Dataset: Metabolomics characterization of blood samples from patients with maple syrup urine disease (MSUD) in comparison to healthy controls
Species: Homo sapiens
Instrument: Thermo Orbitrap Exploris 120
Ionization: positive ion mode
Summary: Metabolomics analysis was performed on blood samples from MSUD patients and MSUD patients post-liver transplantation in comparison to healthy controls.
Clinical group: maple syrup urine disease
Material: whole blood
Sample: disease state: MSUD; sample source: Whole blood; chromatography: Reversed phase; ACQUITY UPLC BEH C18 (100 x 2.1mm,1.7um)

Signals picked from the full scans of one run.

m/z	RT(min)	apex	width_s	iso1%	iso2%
87.081	0.03	1.5e6	2	-	-
202.078	0.05	1.4e6	5	-	-
182.985	0.05	1.0e6	5	6	-
113.964	0.05	4.4e5	5	-	-
139.963	0.05	3.1e5	5	-	-
142.959	0.05	1.1e5	6	-	-
136.953	0.07	1.3e6	6	2	-
164.948	0.07	5.5e5	5	-	-
146.938	0.07	2.2e5	6	-	-
157.974	0.07	2.1e5	6	-	-
131.974	0.07	1.2e5	5	-	-
347.018	0.07	1.2e5	6	-	-
87.081	0.08	1.4e6	3	-	-
182.962	0.08	2.8e5	11	-	-
482.811	0.17	3.3e5	15	-	-
294.884	0.17	1.1e5	15	-	-
200.972	0.18	1.5e6	16	-	-
280.868	0.20	3.4e5	1	-	-
570.713	0.20	2.2e5	1	-	-
303.884	0.20	1.6e5	11	-	-
588.724	0.20	1.2e5	1	-	-
143.959	0.21	5.6e5	18	-	-
182.962	0.23	2.2e5	5	-	-
448.291	0.25	2.4e5	18	-	-
454.816	0.26	2.3e5	15	-	-
177.956	0.26	4.5e5	18	-	-
153.956	0.28	9.6e5	10	2	-
181.951	0.28	7.4e5	10	3	-
231.933	0.28	2.3e5	14	-	-
149.961	0.28	1.1e5	14	-	-
223.064	0.30	7.0e5	11	-	-
87.081	0.31	1.5e6	2	-	-
213.923	0.32	3.6e5	14	-	-
156.966	0.32	1.4e5	17	-	-
74.096	0.33	1.2e6	15	2	-
223.064	0.33	7.0e5	7	-	-
125.961	0.34	2.1e5	14	-	-
186.956	0.35	1.1e6	15	-	-
153.956	0.35	1.1e6	4	-	-
181.951	0.35	8.3e5	5	2	-
114.972	0.35	2.7e5	14	-	-
182.962	0.35	2.1e5	4	-	-
204.967	0.35	1.8e5	14	-	-
130.967	0.35	1.5e5	13	-	-
107.951	0.35	1.9e5	14	-	-
93.602	0.37	1.1e6	3	-	-
94.104	0.37	1.1e5	3	-	-
102.115	0.37	9.8e5	3	-	-
71.073	0.37	1.4e5	3	-	-
305.148	0.38	1.8e5	2	-	-
134.996	0.39	1.5e6	1	-	-
153.006	0.39	1.3e6	1	-	-
204.928	0.39	2.9e5	3	-	-
158.037	0.39	1.7e5	1	-	-
222.939	0.39	1.1e5	1	-	-
166.986	0.39	1.5e6	1	-	-
129.139	0.39	5.7e5	5	-	-
148.027	0.39	4.9e5	1	-	-
227.944	0.39	1.7e5	3	-	-
237.908	0.39	1.7e5	2	-	-
175.031	0.39	1.5e5	3	-	-
277.921	0.39	1.4e5	2	-	-
273.998	0.39	1.1e5	2	-	-
125.012	0.39	1.3e6	1	-	-
249.926	0.39	8.5e5	3	14	16
221.931	0.39	5.7e5	3	-	-
265.903	0.39	2.0e5	2	-	-
204.220	0.39	1.7e5	4	-	-
293.898	0.39	1.4e5	2	-	-
311.492	0.39	1.1e5	2	-	-
179.004	0.40	3.2e5	3	-	-
91.028	0.40	2.3e5	2	-	-
112.112	0.40	2.2e5	4	-	-
317.901	0.40	2.0e5	3	-	-
255.939	0.40	1.8e5	2	-	-
315.067	0.40	1.7e5	3	-	-
99.034	0.40	1.7e5	1	-	-
248.901	0.40	1.6e5	2	-	-
99.531	0.40	8.1e5	3	-	-
81.521	0.40	7.9e5	2	-	-
261.005	0.40	3.6e5	2	-	-
79.520	0.40	3.5e5	1	-	-
170.066	0.40	2.4e5	3	-	-
81.014	0.40	1.5e5	2	-	-
248.976	0.40	1.4e5	2	-	-
92.522	0.40	1.4e5	2	-	-
256.982	0.40	1.3e5	2	-	-
276.948	0.40	1.3e5	2	-	-
70.514	0.40	1.3e5	2	-	-
147.990	0.40	1.3e5	3	-	-
68.982	0.41	1.4e6	2	11	12
145.035	0.41	1.2e6	3	14	80
119.019	0.41	7.5e5	2	-	-
157.015	0.41	5.9e5	2	-	-
182.962	0.41	5.8e5	3	23	30
143.002	0.41	5.2e5	2	-	-
100.025	0.41	3.9e5	2	-	-
173.066	0.41	3.8e5	2	-	-
152.969	0.41	3.8e5	2	-	-
170.030	0.41	3.7e5	2	-	-
134.958	0.41	2.8e5	2	-	-
260.010	0.41	2.4e5	2	-	-
333.878	0.41	2.3e5	2	-	-
234.181	0.41	2.2e5	2	-	-
176.972	0.41	2.0e5	2	-	-
165.061	0.41	2.0e5	2	-	-
193.002	0.41	1.9e5	2	-	-
513.887	0.41	1.7e5	2	-	-
231.035	0.41	1.7e5	2	-	-
385.875	0.41	1.7e5	2	-	-
187.081	0.41	1.6e5	2	-	-
484.891	0.41	1.6e5	2	-	-
88.525	0.41	1.4e5	2	-	-
244.947	0.41	1.4e5	3	-	-
269.949	0.41	1.4e5	1	-	-
304.933	0.41	1.3e5	2	-	-
263.010	0.41	1.3e5	2	-	-
191.076	0.41	1.2e5	3	-	-
72.081	0.41	1.1e5	2	-	-
346.908	0.41	8.5e5	2	-	-
223.989	0.41	8.4e5	3	22	29
147.025	0.41	7.1e5	2	-	-
168.051	0.41	7.1e5	3	14	-
147.050	0.41	6.3e5	2	18	23
142.035	0.41	5.6e5	3	-	-
259.015	0.41	5.0e5	2	24	31
88.953	0.41	4.8e5	2	-	-
115.989	0.41	4.7e5	3	-	-
177.024	0.41	4.2e5	3	-	-
169.046	0.41	3.5e5	2	-	-
162.991	0.41	3.3e5	3	-	-
159.014	0.41	3.3e5	3	-	-
127.024	0.41	3.2e5	3	-	-
138.991	0.41	3.2e5	3	-	-
173.029	0.41	3.1e5	2	-	-
175.025	0.41	3.1e5	2	-	-
129.979	0.41	3.0e5	2	-	-
161.012	0.41	2.8e5	2	-	-
161.029	0.41	2.8e5	2	-	-
144.992	0.41	2.7e5	2	-	-
194.981	0.41	2.1e5	2	-	-
191.040	0.41	2.0e5	2	-	-
496.909	0.41	1.9e5	2	49	82
189.007	0.41	1.9e5	2	-	-
556.859	0.41	1.9e5	2	-	-
189.061	0.41	1.9e5	3	-	-
118.035	0.41	1.9e5	2	-	-
471.208	0.41	1.8e5	2	-	-
261.031	0.41	1.8e5	2	-	-
273.950	0.41	1.8e5	2	-	-
163.003	0.41	1.6e5	2	-	-
165.036	0.41	1.6e5	1	-	-
174.991	0.41	1.6e5	3	-	-
383.929	0.41	1.6e5	2	-	-
429.848	0.41	1.4e5	2	-	-
164.040	0.41	1.4e5	2	-	-
263.942	0.41	1.3e5	3	-	-
82.014	0.41	1.3e5	2	-	-
262.007	0.41	1.3e5	2	-	-
170.041	0.41	1.2e5	2	-	-
223.928	0.41	1.1e5	2	-	-
221.982	0.42	1.5e6	2	14	-
217.951	0.42	1.4e6	3	18	-
147.014	0.42	1.3e6	3	14	14
400.939	0.42	1.3e6	2	-	-
257.977	0.42	9.5e5	2	-	-
171.992	0.42	9.5e5	3	-	-
250.939	0.42	9.3e5	2	-	-
198.940	0.42	8.9e5	3	16	18
416.916	0.42	8.2e5	2	45	37
288.956	0.42	7.4e5	2	29	18
165.024	0.42	7.3e5	2	14	-
222.979	0.42	7.1e5	2	-	-
239.967	0.42	7.0e5	3	-	-
287.959	0.42	6.7e5	2	-	-
162.007	0.42	6.4e5	2	-	-
401.940	0.42	6.4e5	2	-	-
332.964	0.42	5.1e5	2	37	30
398.906	0.42	4.7e5	3	38	45
106.963	0.42	4.6e5	3	-	-
152.036	0.42	4.0e5	2	-	-
382.929	0.42	3.6e5	2	-	-
160.993	0.42	3.5e5	2	-	-
403.937	0.42	3.3e5	2	-	-
246.979	0.42	3.2e5	2	-	-
220.943	0.42	3.1e5	2	-	-
238.954	0.42	2.8e5	2	-	-
190.002	0.42	2.8e5	3	-	-
426.901	0.42	2.6e5	2	-	-
268.948	0.42	2.4e5	2	-	-
175.045	0.42	2.3e5	3	-	-
312.920	0.42	2.2e5	2	-	-
274.992	0.42	2.1e5	2	-	-
163.045	0.42	1.8e5	2	-	-
230.966	0.42	1.8e5	2	-	-
250.934	0.42	1.7e5	3	-	-
262.956	0.42	1.7e5	2	-	-
163.028	0.42	1.7e5	2	-	-
413.871	0.42	1.5e5	2	-	-
184.028	0.42	1.5e5	3	-	-
286.199	0.42	1.4e5	4	-	-
320.947	0.42	1.4e5	2	-	-
384.926	0.42	1.4e5	2	-	-
193.056	0.42	1.4e5	1	-	-
186.061	0.42	1.3e5	2	-	-
101.009	0.42	1.2e5	3	-	-
137.030	0.42	1.2e5	2	-	-
423.955	0.42	1.1e5	1	-	-
348.941	0.42	1.4e6	2	22	28
330.931	0.42	1.1e6	3	27	27
304.969	0.42	9.1e5	2	-	-
214.918	0.42	7.6e5	3	-	-
402.936	0.42	5.7e5	2	-	-
302.936	0.42	5.3e5	3	25	-
442.878	0.42	4.9e5	2	29	38
364.919	0.42	4.6e5	2	-	-
305.970	0.42	4.4e5	2	-	-
458.856	0.42	2.7e5	2	-	-
328.898	0.42	2.5e5	2	-	-
190.989	0.42	2.3e5	2	-	-
314.953	0.42	2.1e5	2	-	-
188.040	0.42	1.7e5	2	-	-
514.885	0.42	1.7e5	2	-	-
192.985	0.42	1.6e5	2	-	-
528.864	0.42	1.5e5	2	-	-
414.883	0.42	1.2e5	2	-	-
130.086	0.43	6.2e5	2	-	-
116.071	0.43	5.6e5	2	-	-
306.966	0.43	4.4e5	2	-	-
187.192	0.43	2.8e5	3	-	-
512.886	0.43	2.5e5	2	-	-
284.925	0.43	2.4e5	2	-	-
343.256	0.43	1.8e5	2	-	-
428.898	0.43	1.3e5	2	-	-
347.910	0.43	1.2e5	2	-	-
152.947	0.43	3.5e5	2	-	-
112.087	0.43	3.3e5	4	-	-
300.912	0.43	3.1e5	2	-	-
284.938	0.43	2.6e5	1	-	-
215.088	0.43	2.3e5	2	-	-
441.189	0.44	1.3e6	5	-	-
502.835	0.44	1.1e6	1	-	-
268.960	0.44	9.3e5	2	18	24
334.911	0.44	8.5e5	1	32	37
284.934	0.44	8.4e5	2	-	-
418.872	0.44	7.2e5	1	29	33
434.850	0.44	6.6e5	1	-	-
204.957	0.44	6.1e5	2	-	-
366.862	0.44	5.6e5	1	-	-
350.885	0.44	5.5e5	1	31	55
504.832	0.44	5.0e5	1	23	-
450.824	0.44	4.8e5	1	-	-
534.787	0.44	4.6e5	2	-	-
282.901	0.44	4.3e5	2	-	-
402.898	0.44	4.0e5	1	-	-
318.937	0.44	3.7e5	1	-	-
350.889	0.44	3.6e5	2	-	-
266.928	0.44	3.1e5	2	-	-
554.848	0.44	3.1e5	1	-	-
425.215	0.44	2.8e5	5	-	-
436.873	0.44	2.7e5	1	-	-
470.886	0.44	2.7e5	1	-	-
286.932	0.44	2.6e5	2	-	-
266.924	0.44	2.5e5	1	-	-
398.918	0.44	2.2e5	1	-	-
136.970	0.44	1.8e5	1	-	-
548.831	0.44	1.8e5	1	-	-
550.764	0.44	1.8e5	1	-	-
170.958	0.44	1.6e5	1	-	-
532.857	0.44	1.2e5	1	-	-
518.809	0.44	9.0e5	2	26	54
586.797	0.44	6.0e5	2	-	-
486.860	0.44	5.9e5	2	30	45
654.784	0.44	5.2e5	1	-	-
570.823	0.44	4.7e5	1	-	-
670.759	0.44	3.8e5	1	-	-
602.772	0.44	3.2e5	1	-	-
154.980	0.44	3.2e5	2	-	-
638.810	0.44	3.1e5	1	-	-
424.893	0.44	3.1e5	2	-	-
220.935	0.44	3.0e5	2	-	-
272.944	0.44	2.9e5	2	-	-
722.771	0.44	2.9e5	1	-	-
588.794	0.44	2.3e5	1	-	-
572.820	0.44	2.0e5	1	-	-
168.921	0.44	2.0e5	1	-	-
368.860	0.44	1.9e5	1	-	-
231.218	0.44	1.6e5	2	-	-
440.867	0.44	1.3e6	2	15	29
252.882	0.44	9.9e5	2	-	-
356.906	0.44	5.7e5	2	-	-
324.862	0.44	5.4e5	2	-	-
298.187	0.44	5.0e5	3	-	-
220.931	0.44	5.0e5	2	-	-
508.855	0.44	3.8e5	2	-	-
738.746	0.44	3.3e5	1	-	-
754.719	0.44	2.6e5	1	-	-
744.766	0.44	2.6e5	1	-	-
686.732	0.44	2.5e5	1	-	-
806.734	0.44	2.4e5	1	-	-
254.881	0.44	1.9e5	1	-	-
308.888	0.44	1.9e5	1	-	-
656.782	0.44	1.6e5	1	-	-
222.930	0.44	1.3e5	4	-	-
890.695	0.44	1.1e5	1	-	-
556.778	0.45	1.5e6	2	12	45
624.765	0.45	1.2e6	2	21	41
608.790	0.45	1.1e6	2	22	42
524.829	0.45	1.1e6	2	-	-
90.977	0.45	9.5e5	3	-	-
708.727	0.45	8.5e5	2	28	52
692.752	0.45	8.2e5	2	29	56
640.740	0.45	7.8e5	2	-	-
420.805	0.45	6.9e5	2	-	-
572.753	0.45	6.8e5	2	-	-
776.714	0.45	6.6e5	1	38	60
676.778	0.45	6.2e5	1	-	-
592.816	0.45	5.6e5	2	-	-
760.740	0.45	4.7e5	1	-	-
724.702	0.45	4.6e5	1	-	-
792.688	0.45	4.5e5	1	-	-
642.737	0.45	4.2e5	1	-	-
844.701	0.45	3.7e5	1	-	-
656.714	0.45	3.5e5	1	-	-
504.767	0.45	3.4e5	2	-	-
309.125	0.45	3.2e5	4	-	-
574.750	0.45	3.2e5	2	-	-
476.810	0.45	3.0e5	1	-	-
828.727	0.45	2.9e5	1	-	-
762.738	0.45	2.8e5	1	-	-
660.804	0.45	2.6e5	2	-	-
862.674	0.45	2.4e5	1	-	-
876.650	0.45	2.2e5	1	-	-
794.687	0.45	2.1e5	1	-	-
678.706	0.45	1.2e6	1	-	-
730.720	0.45	1.2e6	1	-	-
630.785	0.45	9.6e5	2	-	-
580.769	0.45	9.5e5	1	-	-
746.694	0.45	9.5e5	1	29	63
596.743	0.45	9.0e5	2	-	-
462.862	0.45	8.3e5	2	-	-
714.746	0.45	7.9e5	1	20	46
664.730	0.45	7.7e5	1	-	-
544.730	0.45	7.6e5	1	-	-
814.682	0.45	6.6e5	1	-	-
648.756	0.45	6.5e5	1	-	-
680.705	0.45	6.2e5	1	-	-
564.795	0.45	5.9e5	1	-	-
798.707	0.45	5.7e5	1	-	-
762.669	0.45	5.2e5	1	-	-
782.734	0.45	4.6e5	1	-	-
612.717	0.45	4.4e5	2	-	-
698.772	0.45	4.0e5	1	-	-
732.718	0.45	4.0e5	2	-	-
530.753	0.45	3.8e5	1	-	-
860.675	0.45	3.5e5	1	-	-
726.699	0.45	3.3e5	1	-	-
614.811	0.45	3.2e5	1	-	-
770.691	0.45	3.0e5	1	-	-
838.680	0.45	2.4e5	1	-	-
360.958	0.45	2.3e5	2	-	-
810.661	0.45	1.6e5	1	-	-
106.951	0.46	1.4e6	2	-	-
610.719	0.46	1.0e6	1	-	-
460.768	0.46	1.0e6	1	-	-
374.809	0.46	9.6e5	2	-	-
174.938	0.46	8.8e5	2	-	-
294.844	0.46	8.3e5	2	-	-
546.823	0.46	8.1e5	2	-	-
209.009	0.46	7.1e5	2	-	-
830.656	0.46	5.5e5	1	-	-
278.869	0.46	5.1e5	1	-	-
226.951	0.46	4.9e5	2	-	-
310.913	0.46	4.8e5	2	-	-
514.779	0.46	3.9e5	1	-	-
244.924	0.46	3.8e5	2	-	-
832.654	0.46	3.7e5	1	-	-
446.792	0.46	3.7e5	1	-	-
328.885	0.46	3.7e5	2	-	-
694.680	0.46	3.6e5	1	-	-
376.807	0.46	3.5e5	2	-	-
378.900	0.46	3.4e5	2	-	-
374.973	0.46	3.1e5	2	-	-
158.964	0.46	3.1e5	3	-	-
126.921	0.46	3.0e5	2	-	-
788.677	0.46	2.9e5	1	-	-
846.630	0.46	2.8e5	1	-	-
430.818	0.46	2.7e5	1	-	-
396.872	0.46	2.6e5	1	-	-
362.831	0.46	2.5e5	1	-	-
276.996	0.46	2.2e5	2	-	-
344.984	0.46	2.1e5	1	-	-
84.911	0.46	1.9e5	4	-	-
652.703	0.46	7.8e5	1	-	-
586.714	0.46	7.8e5	1	-	-
570.740	0.46	7.4e5	1	-	-
532.702	0.46	7.4e5	1	-	-
668.678	0.46	7.0e5	1	-	-
636.730	0.46	6.9e5	1	-	-
736.665	0.46	6.0e5	1	-	-
